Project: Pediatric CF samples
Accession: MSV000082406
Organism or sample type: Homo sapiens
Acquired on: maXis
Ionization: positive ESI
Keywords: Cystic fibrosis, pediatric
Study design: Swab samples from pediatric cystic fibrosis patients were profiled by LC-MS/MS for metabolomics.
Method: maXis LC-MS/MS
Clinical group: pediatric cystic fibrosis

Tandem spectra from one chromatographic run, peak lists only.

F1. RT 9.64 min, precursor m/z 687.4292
top (above 50% of base peak) at m/z 297.0220; 315.0327.
high (20-50%) at m/z 225.0380.
mid (5-20%) at m/z 295.0084; 298.0242; 179.0325; 316.0350; 687.4305; 251.0139; 269.0334; 267.0144; 357.0887; 301.0186; 245.1357; 229.0333; 311.0756; 227.1270; 248.9954; 223.0209; 211.0224; 226.0417.
low (below 5%) at m/z 207.0256; 481.3862; 213.1102; 353.0905; 313.0154; 427.1528; 270.0262.

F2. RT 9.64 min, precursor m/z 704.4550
top (above 50% of base peak) at m/z 315.0320; 297.0215.
high (20-50%) at m/z 295.0061.
mid (5-20%) at m/z 225.0366; 313.0167; 371.0934; 427.1584; 298.0256; 249.0005; 316.0369; 251.0172; 267.0132; 651.3347; 223.0192; 365.1329; 323.0766; 333.0411; 269.0271; 369.0762; 425.1432; 483.2210.
low (below 5%) at m/z 372.0956; 184.0710; 353.0825; 702.4620; 701.4562; 652.3404; 305.0597.

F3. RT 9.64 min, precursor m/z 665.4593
top (above 50% of base peak) at m/z 665.4576.
high (20-50%) at m/z 663.4767; 599.4257.
mid (5-20%) at m/z 663.4107; 409.2183; 325.1967; 477.3558; 410.2369; 125.0939; 505.3499; 455.3811; 563.3112; 662.3965; 227.1373; 307.1909; 621.4066; 107.0829; 171.1333; 352.2265; 211.0832.
low (below 5%) at m/z 359.1444; 184.0639; 133.0997; 646.4377; 95.0821; 179.1433; 661.4918; 503.3217.

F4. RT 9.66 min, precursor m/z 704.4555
top (above 50% of base peak) at m/z 315.0324; 297.0220.
high (20-50%) at m/z 371.0951.
mid (5-20%) at m/z 313.0171; 298.0261; 225.0374; 295.0059; 316.0354; 427.1577; 651.3299; 267.0129; 251.0186; 223.0201; 249.0007; 483.2191; 369.0789; 269.0265; 353.0829.
low (below 5%) at m/z 323.0738; 372.0975; 333.0399; 701.4572; 179.0322; 365.1356; 279.0090; 379.1349; 653.3543; 425.1430.

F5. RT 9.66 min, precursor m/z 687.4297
top (above 50% of base peak) at m/z 297.0221; 315.0321.
mid (5-20%) at m/z 225.0383; 371.0937; 251.0127; 295.0044; 298.0255; 313.0197; 227.1242; 179.0304; 316.0321; 269.0285; 387.2360.
low (below 5%) at m/z 301.0136; 357.0807; 685.4754; 223.0182; 283.0085; 369.0858; 267.0178; 427.1483; 221.0034; 207.0247; 250.0094; 163.1160; 205.0070; 255.0119; 333.0494.

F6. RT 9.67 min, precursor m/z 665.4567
top (above 50% of base peak) at m/z 599.4265; 665.4644.
high (20-50%) at m/z 663.4761; 600.4275; 621.4053; 663.4001; 663.4315.
mid (5-20%) at m/z 409.2230; 365.1366; 211.0907; 227.1239; 337.2740; 387.2454; 325.1935; 321.1997; 145.0233; 350.2848; 205.0775; 351.2209; 351.2412; 661.4308; 289.0681; 207.1349; 185.1202; 177.1073; 661.4727; 269.1071; 325.3008.

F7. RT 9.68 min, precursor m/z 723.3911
top (above 50% of base peak) at m/z 723.3924.
mid (5-20%) at m/z 667.3314; 611.2682; 721.4127; 668.3333.
low (below 5%) at m/z 333.0349; 337.1018; 521.2666; 233.1727; 612.2695; 447.2894; 287.0261; 593.2663; 338.1042; 425.2058; 424.2011; 555.2112; 215.1583; 669.3331; 622.3237; 621.4217; 621.3190; 465.2088; 555.1801; 679.4755; 323.1488; 622.4199; 238.0018.

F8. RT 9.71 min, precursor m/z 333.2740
top (above 50% of base peak) at m/z 105.0299; 149.0564.
mid (5-20%) at m/z 150.0634; 166.0572; 105.0655; 105.0017; 197.1035.

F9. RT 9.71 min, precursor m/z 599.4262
top (above 50% of base peak) at m/z 599.4260.
high (20-50%) at m/z 223.0578.
mid (5-20%) at m/z 317.1737; 365.1371; 111.0757; 79.0544; 597.4691; 261.1386; 237.9949; 137.0541; 205.1928; 97.0552; 151.0735; 329.2450; 597.4148; 177.1142; 123.0765; 135.1180; 211.0203; 297.1585; 345.1193; 413.2651; 149.1188; 183.0945; 313.2780; 217.1247; 201.1243; 399.3101.

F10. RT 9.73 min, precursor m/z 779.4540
top (above 50% of base peak) at m/z 779.4549.
high (20-50%) at m/z 184.0692.
mid (5-20%) at m/z 115.0719; 175.1279; 117.0875; 233.1676; 777.4301; 337.1002; 597.4832; 719.4582; 721.4925.
low (below 5%) at m/z 777.5001; 498.3590; 289.2090; 679.4597; 722.4753; 595.4773; 705.3853; 723.4034; 406.1156; 776.4615; 545.3716; 496.3278; 777.5649; 137.1033; 273.2039; 146.9774; 619.3877.

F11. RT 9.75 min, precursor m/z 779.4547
top (above 50% of base peak) at m/z 779.4547.
high (20-50%) at m/z 184.0703; 175.1305.
mid (5-20%) at m/z 233.1729; 777.4317; 445.2737; 777.5151; 678.3918; 413.2621; 596.4675; 389.2491; 310.2354; 157.1167; 777.5892; 185.0709; 597.4708; 365.1351; 117.0856; 146.9803.
low (below 5%) at m/z 705.3695; 133.0939; 115.0665; 234.1725; 137.1026; 297.1667; 536.2513; 723.3929; 677.4389.

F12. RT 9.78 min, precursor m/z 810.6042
top (above 50% of base peak) at m/z 184.0700; 175.1286; 806.5671; 807.5786.
high (20-50%) at m/z 233.1706; 808.5803; 291.2152; 215.1455; 157.1183.
mid (5-20%) at m/z 186.1222; 407.2942; 465.3413; 679.4513; 558.4166; 273.1842; 367.2663; 328.7473; 563.3724; 505.3238; 262.1927; 349.2600; 117.0869; 99.0751; 244.1595; 617.4628; 447.2899; 621.4240; 561.3588.

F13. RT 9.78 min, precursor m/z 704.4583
top (above 50% of base peak) at m/z 315.0340; 297.0246; 365.1330.
high (20-50%) at m/z 227.1239; 337.1028.
mid (5-20%) at m/z 251.0205; 497.3828; 701.4961; 298.0263; 371.1012; 316.0388; 427.1577; 311.2904; 225.0334; 668.4694; 189.1144; 702.5230; 295.0044; 563.5015; 267.0109; 415.2292; 437.2155; 153.0856; 125.0917; 184.0695; 207.0269; 397.2259; 366.1382.

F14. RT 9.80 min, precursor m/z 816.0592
top (above 50% of base peak) at m/z 816.0612.
high (20-50%) at m/z 813.5781; 175.1292; 505.3318; 233.1713; 117.0865; 157.1211.
mid (5-20%) at m/z 447.2945; 813.0818; 563.3746; 679.4476; 737.5076; 291.2083; 389.2486; 186.1171; 331.2263; 795.5311; 302.2052; 244.1648; 115.0706; 215.1476; 621.4102; 273.1876; 603.4009; 234.1737; 814.0856; 159.1319; 206.1339.

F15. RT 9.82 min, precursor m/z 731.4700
top (above 50% of base peak) at m/z 731.4675.
high (20-50%) at m/z 184.0692.
mid (5-20%) at m/z 95.0809; 365.1365; 729.5418; 323.0416; 249.1183; 137.0914; 456.2564; 189.1069; 277.0375; 401.2283; 324.2603; 173.1056; 83.0807; 568.4841; 147.1128; 325.0524; 490.8944; 503.4191; 239.1429; 338.2689; 133.0786; 519.3802; 592.5598; 484.3642; 720.0842; 164.1128.

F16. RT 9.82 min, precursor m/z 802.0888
top (above 50% of base peak) at m/z 184.0703.
high (20-50%) at m/z 175.1319; 233.1735; 483.3557; 800.5847; 337.1017.
mid (5-20%) at m/z 523.3777; 407.3075; 486.3731; 799.6045; 489.3566; 338.1026; 349.2564; 735.4944; 799.5269; 444.8275; 204.1464; 798.6467; 466.3441; 291.2264; 622.8438; 349.1950; 563.3625; 293.2295; 465.3379; 491.3632; 674.5001; 158.1194.

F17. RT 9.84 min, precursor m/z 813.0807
top (above 50% of base peak) at m/z 233.1711; 175.1297; 186.1215; 117.0870; 813.0800; 273.1835.
high (20-50%) at m/z 244.1633; 215.1428; 291.2132; 157.1181; 679.4595; 302.2072; 389.2504; 407.2980; 447.2908; 810.6080; 563.3763; 811.1061; 349.2578; 505.3329; 621.4191; 425.3105; 115.0713.
mid (5-20%) at m/z 737.5031; 367.2696; 674.5063; 234.1745; 206.1403.

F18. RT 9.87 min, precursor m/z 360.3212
top (above 50% of base peak) at m/z 105.0292; 163.0726.
mid (5-20%) at m/z 164.0775; 106.0330; 77.0316; 159.1143.
low (below 5%) at m/z 171.1170; 301.1725; 243.2097; 163.1179.

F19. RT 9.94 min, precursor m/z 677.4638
top (above 50% of base peak) at m/z 365.1352.
high (20-50%) at m/z 677.4647; 337.1015.
mid (5-20%) at m/z 675.4475; 366.1339; 675.5519; 365.2621; 421.2195; 674.5164; 338.1061; 283.2708; 674.4654.
low (below 5%) at m/z 132.0935; 267.2778; 119.0823; 333.2706; 467.3730; 362.3355; 497.3726; 642.5443; 367.1371; 473.2152; 179.1075; 281.0572; 111.0782; 180.9877; 254.1053; 285.2410.

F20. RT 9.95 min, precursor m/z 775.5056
top (above 50% of base peak) at m/z 184.0721; 367.0631; 349.0463; 339.0679.
high (20-50%) at m/z 479.2615; 337.1039; 451.1980; 423.1269; 567.4186; 553.3348; 321.0637; 377.1169; 350.0584; 581.3233; 465.3803; 705.3708; 773.5471; 719.4433; 329.0130; 423.2059; 582.3430.
mid (5-20%) at m/z 95.0817; 507.2457; 333.1293; 349.1189; 405.1891; 160.1203; 175.1279.

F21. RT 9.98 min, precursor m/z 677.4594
top (above 50% of base peak) at m/z 365.1320; 677.4619.
high (20-50%) at m/z 337.1041.
mid (5-20%) at m/z 366.1389; 505.3483; 675.4734; 489.3532; 674.5126; 467.3713; 421.2284; 675.5641; 383.2361; 338.1101; 365.2632.
low (below 5%) at m/z 227.1237; 189.1022; 227.1966; 121.0977; 399.2247; 422.2168; 228.1260; 611.4178; 165.1231; 491.3704; 211.0937; 507.3561; 175.1079; 538.5030.

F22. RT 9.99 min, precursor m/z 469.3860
top (above 50% of base peak) at m/z 469.3850.
mid (5-20%) at m/z 467.3578.
low (below 5%) at m/z 466.3768; 180.9817; 162.8991; 191.1745; 158.9994; 123.0748; 125.1304; 467.2560; 83.0554; 222.1765; 179.1051; 329.2320; 299.2522; 337.1009; 125.0875; 454.3821.

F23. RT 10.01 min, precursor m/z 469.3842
top (above 50% of base peak) at m/z 469.3844.
mid (5-20%) at m/z 467.3864; 89.0540; 123.0396.
low (below 5%) at m/z 175.1413; 466.4321; 399.2827; 255.2073; 367.3325.

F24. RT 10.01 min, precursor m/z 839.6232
top (above 50% of base peak) at m/z 837.4583; 175.1300.
high (20-50%) at m/z 157.1196; 291.2164; 117.0866; 839.6143; 233.1721.
mid (5-20%) at m/z 273.1814; 331.2289; 447.2978; 621.4092; 349.2577; 204.1514; 186.1221; 500.3685; 465.3361; 270.7097; 302.2004; 505.3353; 483.3592; 244.1618; 137.1016; 563.3670; 408.3100; 309.2219; 616.4628; 444.8282; 795.5302.

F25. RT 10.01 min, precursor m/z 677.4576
top (above 50% of base peak) at m/z 365.1341.
high (20-50%) at m/z 337.1046; 677.4587; 366.1368.
mid (5-20%) at m/z 675.5432; 675.4596; 373.2256; 213.1077; 231.1236; 674.4619.
low (below 5%) at m/z 505.3367; 227.1219; 341.2189; 227.2064; 395.1969; 355.2054; 239.0907; 374.2458; 97.0961; 151.0732; 509.3976; 491.4303; 325.1925; 201.0655; 338.1010; 365.2148; 287.1378; 177.0942.

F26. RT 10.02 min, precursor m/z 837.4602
top (above 50% of base peak) at m/z 837.4581; 175.1308.
high (20-50%) at m/z 233.1705; 157.1185; 835.4832.
mid (5-20%) at m/z 407.3036; 291.2153; 117.0845; 833.5718; 483.3472; 835.5815; 115.0709; 834.5758; 834.6143; 99.0749; 447.2946; 563.3734; 505.3332; 273.2024; 158.1195; 345.2330; 465.3401; 320.2344; 349.2602; 243.2078; 215.1579; 523.3840; 353.2190.

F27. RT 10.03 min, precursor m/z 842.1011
top (above 50% of base peak) at m/z 175.1291; 233.1709; 842.1066.
high (20-50%) at m/z 291.2149; 157.1186; 679.4575; 447.2976; 186.1208; 840.1317; 117.0869; 621.4233; 302.2032; 839.6049; 563.3870; 838.4716; 244.1661; 115.0714; 737.5112; 273.1868; 386.7924; 407.3038; 839.4587.
mid (5-20%) at m/z 215.1415; 262.1879; 389.2537; 425.3091; 159.1337; 505.3367.

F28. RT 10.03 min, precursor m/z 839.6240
top (above 50% of base peak) at m/z 837.4619; 175.1292; 233.1698.
high (20-50%) at m/z 291.2129; 157.1187; 839.6194; 115.0719; 117.0867; 244.1624.
mid (5-20%) at m/z 616.4626; 407.2993; 215.1427; 186.1196; 447.2997; 349.2602; 465.3351; 737.5044; 621.4218; 270.7048; 563.3676; 204.1534; 483.3493; 273.1859; 837.5778; 505.3342; 545.3650; 679.4576; 795.5418.

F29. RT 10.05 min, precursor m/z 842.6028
top (above 50% of base peak) at m/z 175.1286; 842.6053; 233.1716; 291.2136; 215.1414; 186.1217; 157.1189; 117.0865.
high (20-50%) at m/z 447.2899; 244.1627; 621.4132; 273.1854; 838.4663; 563.3757; 115.0713; 840.1212; 505.3281; 302.2040; 679.4585; 737.4958; 839.4660; 839.6155; 465.3386; 299.7274; 389.2464; 795.5378; 159.1348; 99.0742.

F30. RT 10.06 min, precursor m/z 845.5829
top (above 50% of base peak) at m/z 845.5849; 842.1005.
high (20-50%) at m/z 842.5966; 186.1197; 505.3339; 843.1007; 175.1306; 621.4144; 843.5992; 389.2571; 157.1165.
mid (5-20%) at m/z 117.0868; 563.3747; 331.2279; 447.2941; 291.2140; 215.1461; 679.4573; 737.5026; 680.4576; 244.1638; 99.0738; 302.2045; 273.1839; 233.1732; 216.1452; 331.7274; 738.5100.

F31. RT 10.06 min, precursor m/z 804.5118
top (above 50% of base peak) at m/z 184.0704.
high (20-50%) at m/z 341.0120; 359.0220; 801.0368.
mid (5-20%) at m/z 415.0900; 471.1522; 800.5191; 527.2147; 453.1375; 269.0233; 335.1445; 355.0277; 489.3839; 313.0248; 323.0062; 416.0868; 295.0069; 291.1949; 802.6030; 223.0237; 802.0538; 583.2733; 802.8784; 307.0773; 802.5467; 365.1296; 185.0708; 736.5274.

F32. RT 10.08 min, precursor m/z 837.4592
top (above 50% of base peak) at m/z 837.4607.
high (20-50%) at m/z 175.1300; 117.0866; 835.4775.
mid (5-20%) at m/z 291.2156; 233.1697; 157.1179; 115.0706; 447.2927; 349.2568; 407.2935; 389.2498; 563.3755; 215.1626; 367.2640; 621.4214; 679.4593; 483.3539; 505.3397; 425.3068.
low (below 5%) at m/z 795.5540; 309.2260; 273.2036; 108.0811; 262.1935; 790.5917; 781.4091; 159.1341.

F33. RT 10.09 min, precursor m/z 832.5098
top (above 50% of base peak) at m/z 537.2679.
high (20-50%) at m/z 639.3301; 117.0894.
mid (5-20%) at m/z 538.2735; 509.2705; 279.0830; 233.1710; 175.1310; 309.2743; 640.3341; 115.0712; 481.2076; 507.2291; 367.0250; 563.3727; 351.0703; 435.2025; 829.6045; 830.6555; 350.9952; 505.3325; 509.1954; 335.1477; 368.2733; 157.1175; 611.3361; 333.0482; 379.0564.

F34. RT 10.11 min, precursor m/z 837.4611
top (above 50% of base peak) at m/z 837.4600.
high (20-50%) at m/z 175.1298; 233.1712; 117.0873.
mid (5-20%) at m/z 835.4828; 115.0707; 291.2119; 407.2980; 157.1190; 505.3322; 447.2924; 349.2602; 425.3114; 367.2671.
low (below 5%) at m/z 389.2482; 621.4163; 781.3951; 173.1132; 737.5009; 87.0387; 563.3685; 309.2259; 782.4011; 674.5070; 137.1028; 186.1216; 234.1747; 331.2088.

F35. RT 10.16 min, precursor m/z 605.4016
top (above 50% of base peak) at m/z 605.4084.
high (20-50%) at m/z 545.3783; 225.0724; 603.4340; 493.2709.
mid (5-20%) at m/z 171.1337; 105.0663; 189.0494; 433.2494; 603.5004; 207.0612; 602.4365; 365.1322; 208.0648; 321.1382; 239.1178; 377.1929; 603.3501; 494.2855; 234.0779; 83.0839; 338.1075; 198.0790; 241.1300; 219.2092; 235.1273; 495.2466; 300.1510.

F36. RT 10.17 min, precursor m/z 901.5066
top (above 50% of base peak) at m/z 901.5054.
mid (5-20%) at m/z 899.6393; 335.2178.
low (below 5%) at m/z 589.2668; 557.4138; 899.5844; 293.1392; 302.2042; 619.2529; 309.2674; 827.4388; 409.7716; 435.0540; 163.1417; 308.2749; 307.2586; 477.1501; 177.1086; 391.0616; 897.6550; 216.1644; 603.3750; 284.2609; 289.2583; 513.3874; 587.3220; 393.1621; 635.3318.

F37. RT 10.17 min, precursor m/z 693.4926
top (above 50% of base peak) at m/z 693.4889.
mid (5-20%) at m/z 691.4852; 505.3835; 409.2188; 343.2900; 251.0892; 691.3856; 195.1218; 261.1428.
low (below 5%) at m/z 269.0991; 351.2088; 289.1567; 539.4324; 633.4503; 315.2112; 535.3633; 251.1266; 341.2935; 276.2669; 533.3837; 183.0991; 293.1679; 231.1717; 228.1223; 415.2014; 465.2415; 263.2368; 580.3556.

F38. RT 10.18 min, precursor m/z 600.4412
top (above 50% of base peak) at m/z 317.1703; 225.0721.
high (20-50%) at m/z 207.0627; 318.1749.
mid (5-20%) at m/z 179.0658; 319.1840; 264.1217; 226.0798; 156.0621; 107.0833; 365.1310; 289.0983; 544.5732; 200.1534; 335.2665; 244.0802; 490.2274; 299.1406; 352.2462; 197.1161; 338.1994; 597.4311; 206.9688; 95.0515; 376.1739; 144.0986; 163.1456; 227.1778.

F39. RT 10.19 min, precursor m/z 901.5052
top (above 50% of base peak) at m/z 901.5034.
mid (5-20%) at m/z 899.6124; 898.6631; 846.4456.
low (below 5%) at m/z 309.2833; 307.2572; 635.3316; 305.2491; 117.0841; 335.2249; 897.6660; 323.2578; 507.1288; 133.0861; 513.3903; 557.4223; 203.0481; 592.2728; 441.3618; 297.2853; 835.5871; 153.0859; 559.4224; 435.0547; 245.0788; 899.7022; 421.0700; 636.3401.

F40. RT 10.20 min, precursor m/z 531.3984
top (above 50% of base peak) at m/z 275.1594.
high (20-50%) at m/z 531.3947.
mid (5-20%) at m/z 529.3859; 273.1396; 276.1780; 261.1398; 528.4311; 227.0423; 149.1293; 131.0869; 276.2693; 210.1207; 177.0843; 317.2287; 417.2963; 373.2422; 109.0613; 500.3797; 255.0785; 367.9784; 294.2846.
low (below 5%) at m/z 528.5573.

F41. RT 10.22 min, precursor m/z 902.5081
top (above 50% of base peak) at m/z 902.5029.
high (20-50%) at m/z 309.2757; 899.6298; 310.2803; 900.6770; 149.0912.
mid (5-20%) at m/z 307.2584; 900.5661; 437.0627; 81.0641; 635.3378; 898.6555; 725.6697; 175.1305; 493.2184; 589.2697; 899.6814; 123.0400; 543.4250; 377.2218; 231.0916; 505.2164; 285.1748; 536.3261; 475.2165; 275.2025; 371.0943; 431.1245.

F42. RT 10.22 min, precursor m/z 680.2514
top (above 50% of base peak) at m/z 365.1332.
high (20-50%) at m/z 337.1013; 366.1372.
mid (5-20%) at m/z 367.1408; 338.1049.
low (below 5%) at m/z 677.4535; 677.5016; 291.2359; 678.4875; 678.5995; 241.1411; 282.1856; 519.3754; 371.2245; 243.1108; 99.0069; 561.3843.

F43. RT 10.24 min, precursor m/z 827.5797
top (above 50% of base peak) at m/z 827.5806; 175.1294; 825.5428; 203.1240; 825.5952; 825.1107; 824.5840.
high (20-50%) at m/z 291.2128; 325.2735; 825.7064; 823.4764; 115.0720; 273.2105; 233.1724; 200.1195; 261.1625; 395.2631; 337.1044; 87.0415; 666.6319; 823.5668; 229.1398; 483.3452; 528.3663; 279.1726; 255.2348; 331.2404.
mid (5-20%) at m/z 234.1767.

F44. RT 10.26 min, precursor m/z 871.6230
top (above 50% of base peak) at m/z 233.1718; 871.6125; 175.1294.
high (20-50%) at m/z 117.0863; 291.2156; 273.1815; 186.1205; 349.2556; 447.2789; 868.6307; 869.6415; 563.3725; 389.2393; 277.2088; 244.1651; 869.1497; 157.1166; 101.0898; 505.3235; 367.2691; 869.6932.
mid (5-20%) at m/z 159.1350; 389.2712; 251.1796; 329.2471; 553.4211; 561.3657; 302.1997.

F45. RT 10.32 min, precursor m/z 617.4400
top (above 50% of base peak) at m/z 617.4439.
high (20-50%) at m/z 333.1684.
mid (5-20%) at m/z 411.3609; 359.2242; 334.1608; 372.3087; 615.4196; 335.1818; 361.1948; 615.4975; 81.0657; 247.2351; 532.3277; 152.1145; 151.0692; 255.2277; 321.2362; 315.2004; 336.1785; 151.1150; 307.1569; 193.1090; 273.1855; 447.3618; 331.1304; 339.3012.
low (below 5%) at m/z 602.5895; 289.2417.

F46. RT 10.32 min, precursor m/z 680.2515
top (above 50% of base peak) at m/z 365.1335.
high (20-50%) at m/z 337.1028; 366.1365.
mid (5-20%) at m/z 338.1013.
low (below 5%) at m/z 367.1362; 677.4639; 677.5504; 399.2134; 676.4720; 366.1873; 327.2802.

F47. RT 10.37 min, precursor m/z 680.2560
top (above 50% of base peak) at m/z 365.1337.
high (20-50%) at m/z 337.1024.
mid (5-20%) at m/z 338.1067; 366.1419.
low (below 5%) at m/z 678.4773; 677.4666; 677.5016; 677.5536; 678.5772; 159.1146; 676.5449; 367.1421; 117.0861.

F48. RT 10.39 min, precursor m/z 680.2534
top (above 50% of base peak) at m/z 365.1348; 337.1042.
high (20-50%) at m/z 366.1368.
mid (5-20%) at m/z 338.1055.
low (below 5%) at m/z 677.4499; 265.2487; 677.5001; 678.5074; 183.2084; 676.5594; 230.1591; 511.3409; 665.5589; 231.1281; 86.0579; 365.2393; 521.3717; 207.1451; 383.2408.

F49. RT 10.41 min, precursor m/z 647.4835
top (above 50% of base peak) at m/z 337.1036; 647.4821.
mid (5-20%) at m/z 645.4703; 262.2484; 264.2625; 645.5428; 644.4352; 361.2014; 547.3927; 335.2151; 175.1443; 325.2732; 213.1527.
low (below 5%) at m/z 335.1829; 447.3359; 306.1117; 409.2589; 134.1018; 391.2442; 343.2650; 497.3232; 213.0952; 612.4111; 284.2574; 199.1376; 133.0806; 355.2821; 384.2294.

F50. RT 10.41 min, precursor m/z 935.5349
top (above 50% of base peak) at m/z 935.5320.
mid (5-20%) at m/z 335.2906; 933.7126; 933.6292; 931.6828; 616.4116; 931.5433; 741.4974; 868.7057; 360.2359; 872.5897; 524.1616; 309.2696; 467.0824; 293.1519; 269.1290; 307.2622.
low (below 5%) at m/z 597.3899; 514.3715; 643.5239; 583.4050; 478.7683; 162.0934; 285.2086; 514.3281; 293.2239; 135.0936; 833.5590.

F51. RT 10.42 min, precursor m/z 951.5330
top (above 50% of base peak) at m/z 951.5255.
mid (5-20%) at m/z 873.6144; 949.5322; 949.7034; 871.1266; 872.1419; 409.0045; 445.2921; 947.7254; 949.6429; 233.1770; 389.2100; 509.4089; 617.9312; 139.0090; 443.3084; 813.5046; 165.0835; 121.0952; 175.1307; 87.0512; 881.5574; 244.1610; 835.6710; 201.1614; 205.1928; 233.0856.
low (below 5%) at m/z 338.1387.
